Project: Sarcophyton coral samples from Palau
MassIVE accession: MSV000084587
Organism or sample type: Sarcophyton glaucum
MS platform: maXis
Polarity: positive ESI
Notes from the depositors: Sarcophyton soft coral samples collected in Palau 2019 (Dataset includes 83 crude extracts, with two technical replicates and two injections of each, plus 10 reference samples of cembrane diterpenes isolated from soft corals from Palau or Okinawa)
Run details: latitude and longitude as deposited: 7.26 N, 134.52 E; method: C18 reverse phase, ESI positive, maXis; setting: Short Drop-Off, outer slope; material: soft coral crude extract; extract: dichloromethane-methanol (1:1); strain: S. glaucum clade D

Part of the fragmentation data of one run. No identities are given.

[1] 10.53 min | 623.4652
<peaks>
84.9932 <41>
99.0112 <60>
169.0808 <21>
287.9359 <28>
289.9311 <23>
291.9183 <22>
297.1946 <22>
331.9426 <37>
333.9401 <23>
351.9536 <54>
352.9406 <21>
353.2011 <19>
353.9435 <24>
363.2786 <25>
364.2819 <86>
367.2138 <274>
368.2188 <98>
369.2300 <25>
373.9500 <19>
393.9626 <101>
413.9717 <41>
415.9677 <45>
416.9439 <27>
455.9813 <89>
475.9910 <112>
477.9864 <126>
540.0037 <406>
541.0103 <63>
558.0150 <148>
559.0194 <32>
563.4432 <52>
565.4516 <23>
620.5331 <149>
621.4464 <58>
621.5267 <42>
623.4633 <1000>
</peaks>

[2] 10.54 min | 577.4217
<peaks>
93.0376 <6>
102.0966 <5>
119.0566 <6>
121.0736 <8>
145.0773 <5>
147.0897 <9>
148.0579 <5>
159.0945 <9>
179.0845 <5>
205.1019 <6>
273.1634 <5>
276.2168 <11>
283.1909 <6>
294.2289 <6>
300.3094 <9>
320.2460 <10>
321.1703 <11>
323.1839 <9>
325.2021 <61>
339.1825 <7>
511.4120 <6>
574.4409 <9>
574.5341 <7>
575.3659 <9>
575.4132 <18>
575.4510 <22>
575.5529 <10>
577.4219 <1000>
</peaks>

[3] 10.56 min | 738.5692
<peaks>
149.1078 <24>
158.9360 <32>
226.9305 <20>
247.1128 <23>
315.1796 <104>
316.1830 <23>
333.1921 <36>
342.2110 <21>
358.2979 <163>
359.3013 <52>
360.3164 <28>
408.2773 <21>
429.3361 <23>
434.2729 <20>
480.3103 <21>
482.3215 <216>
483.3220 <34>
484.3279 <23>
602.4193 <36>
611.4572 <24>
612.4773 <25>
613.4660 <87>
614.4702 <22>
614.5500 <361>
615.5507 <140>
663.5299 <25>
664.5233 <50>
683.4855 <19>
723.5908 <24>
735.4866 <80>
736.5419 <38>
738.5701 <1000>
</peaks>

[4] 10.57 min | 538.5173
<peaks>
252.2538 <103>
256.2491 <28>
264.2542 <1000>
265.2576 <197>
282.2657 <175>
283.2692 <37>
536.6082 <51>
</peaks>

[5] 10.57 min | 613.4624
<peaks>
95.0536 <19>
97.0700 <14>
105.0397 <15>
107.0535 <14>
109.0699 <19>
121.0733 <21>
133.0720 <17>
147.0906 <15>
149.1080 <16>
159.0909 <24>
161.1061 <12>
185.1138 <13>
187.1270 <12>
210.1034 <19>
226.9386 <17>
227.1612 <12>
297.2148 <14>
309.2095 <42>
327.2208 <25>
328.2230 <17>
340.3098 <83>
341.3120 <16>
355.2160 <151>
356.2188 <22>
357.2299 <88>
358.2351 <24>
359.2216 <16>
553.4335 <12>
560.4939 <13>
592.6110 <17>
610.4491 <39>
610.4938 <52>
610.6750 <14>
611.3489 <15>
611.4643 <549>
613.4583 <1000>
</peaks>

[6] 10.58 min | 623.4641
<peaks>
84.9940 <100>
99.0113 <64>
125.9646 <30>
177.1365 <39>
201.1432 <40>
254.9094 <29>
287.9335 <30>
290.9152 <36>
297.1938 <47>
311.9432 <37>
329.9431 <36>
331.9437 <74>
339.1810 <33>
351.9458 <52>
353.9453 <41>
364.2790 <45>
367.2154 <156>
368.2195 <30>
369.2350 <54>
393.9636 <166>
413.9691 <77>
415.9619 <65>
455.9834 <107>
475.9929 <170>
477.9839 <219>
540.0039 <613>
541.0091 <88>
558.0116 <206>
560.5031 <280>
563.4370 <46>
565.4547 <45>
620.4759 <39>
620.5278 <180>
621.4458 <77>
621.5244 <53>
623.4659 <1000>
</peaks>

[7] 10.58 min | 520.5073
<peaks>
81.0347 <24>
252.2537 <114>
253.2545 <31>
264.2538 <1000>
265.2570 <209>
266.2578 <34>
268.1943 <27>
282.2647 <176>
283.2715 <23>
500.4849 <22>
502.4901 <41>
517.3647 <24>
</peaks>

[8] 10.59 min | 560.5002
<peaks>
90.9425 <14>
121.0717 <11>
159.0924 <13>
177.0648 <11>
186.1156 <11>
203.1004 <11>
209.0997 <19>
265.1655 <12>
282.2634 <10>
291.1838 <11>
299.1830 <10>
303.1814 <30>
350.3076 <11>
458.2477 <10>
557.2883 <10>
557.4504 <60>
558.4561 <25>
558.5300 <12>
560.5016 <1000>
</peaks>

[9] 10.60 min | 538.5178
<peaks>
252.2529 <119>
253.2572 <24>
264.2541 <1000>
265.2572 <198>
266.2597 <20>
282.2651 <186>
283.2685 <25>
536.6084 <43>
</peaks>

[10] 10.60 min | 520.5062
<peaks>
252.2562 <71>
253.2595 <34>
264.2542 <1000>
265.2572 <204>
280.2515 <38>
282.2662 <189>
502.4977 <46>
517.3549 <26>
518.3755 <30>
</peaks>

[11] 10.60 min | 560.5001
<peaks>
107.0514 <33>
123.0097 <24>
145.0721 <30>
148.0964 <25>
151.1268 <28>
158.9459 <32>
159.0908 <27>
175.1269 <23>
177.1064 <25>
227.1600 <30>
302.2693 <58>
303.1810 <68>
303.2191 <32>
430.3342 <35>
557.4542 <148>
558.4567 <83>
558.5178 <53>
560.4995 <1000>
</peaks>

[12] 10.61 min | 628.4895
<peaks>
84.9940 <137>
95.0533 <35>
99.0131 <100>
100.0164 <31>
105.0359 <41>
107.0552 <52>
109.0696 <31>
135.0901 <30>
209.1716 <53>
228.1468 <28>
271.2465 <36>
297.1918 <62>
298.2035 <36>
309.2039 <28>
311.2107 <110>
327.2229 <38>
341.1971 <29>
355.0550 <36>
355.2151 <30>
356.0588 <45>
356.2670 <36>
369.2345 <121>
371.2134 <77>
371.2440 <110>
560.4993 <804>
561.5035 <343>
562.5016 <90>
565.4589 <97>
566.4589 <53>
567.4700 <73>
569.4831 <41>
625.3094 <42>
625.4752 <322>
626.4832 <212>
626.5350 <1000>
628.4932 <62>
</peaks>
